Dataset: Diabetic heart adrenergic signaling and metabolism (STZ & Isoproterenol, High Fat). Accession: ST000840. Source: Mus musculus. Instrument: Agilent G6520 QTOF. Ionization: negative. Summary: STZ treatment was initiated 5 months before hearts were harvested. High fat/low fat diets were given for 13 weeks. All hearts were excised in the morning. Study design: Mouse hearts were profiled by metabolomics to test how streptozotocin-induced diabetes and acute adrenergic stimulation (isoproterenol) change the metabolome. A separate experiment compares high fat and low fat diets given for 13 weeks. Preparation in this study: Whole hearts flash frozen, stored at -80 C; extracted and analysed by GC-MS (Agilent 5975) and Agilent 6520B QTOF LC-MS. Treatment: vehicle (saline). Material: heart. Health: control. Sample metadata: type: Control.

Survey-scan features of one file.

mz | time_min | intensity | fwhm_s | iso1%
709.082 | 19.61 | 4.7e3 | 7 | 26
322.028 | 19.63 | 4.5e3 | 9 | -
323.012 | 19.66 | 2.6e4 | 9 | 13
305.052 | 19.66 | 1.1e4 | 12 | 25
306.059 | 19.66 | 8.5e3 | 15 | 17
649.072 | 19.66 | 6.7e3 | 11 | 28
611.119 | 19.68 | 1.3e5 | 11 | 26
633.100 | 19.68 | 1.6e4 | 11 | 29
288.932 | 19.73 | 8.0e3 | 8 | 18
286.897 | 19.81 | 7.2e3 | 15 | -
232.911 | 19.83 | 2.2e4 | 15 | -
172.947 | 19.83 | 9.4e3 | 64 | -
208.922 | 19.85 | 4.9e3 | 16 | 14
368.020 | 19.98 | 1.6e4 | 12 | 15
361.056 | 19.99 | 2.7e4 | 14 | 2
501.988 | 19.99 | 1.4e4 | 11 | -
715.070 | 19.99 | 6.6e3 | 10 | 28
346.039 | 20.01 | 3.9e5 | 12 | 13
693.090 | 20.01 | 2.9e4 | 10 | 27
403.995 | 20.01 | 8.1e3 | 12 | 15
708.108 | 20.01 | 4.9e3 | 10 | 17
383.992 | 20.03 | 6.2e3 | 12 | -
134.038 | 20.03 | 5.5e3 | 14 | -
579.962 | 20.04 | 5.1e3 | 11 | -
424.013 | 20.06 | 1.3e4 | 12 | 19
465.992 | 20.09 | 7.8e3 | 6 | 15
503.978 | 20.09 | 5.1e3 | 4 | 21
444.012 | 20.11 | 2.3e4 | 7 | 14
112.929 | 20.16 | 3.2e4 | 8 | -
176.925 | 20.21 | 8.8e3 | 30 | -
78.953 | 20.24 | 4.5e3 | 46 | -
198.906 | 20.26 | 7.9e3 | 33 | -
334.861 | 20.26 | 5.5e3 | 24 | -
216.915 | 20.28 | 1.4e4 | 30 | -
236.889 | 20.31 | 1.6e4 | 34 | -
174.936 | 20.33 | 1.3e4 | 46 | -
254.899 | 20.33 | 8.6e3 | 35 | -
296.855 | 20.36 | 7.2e3 | 35 | -
314.870 | 20.48 | 9.2e3 | 36 | -
294.866 | 20.72 | 6.7e3 | 27 | -
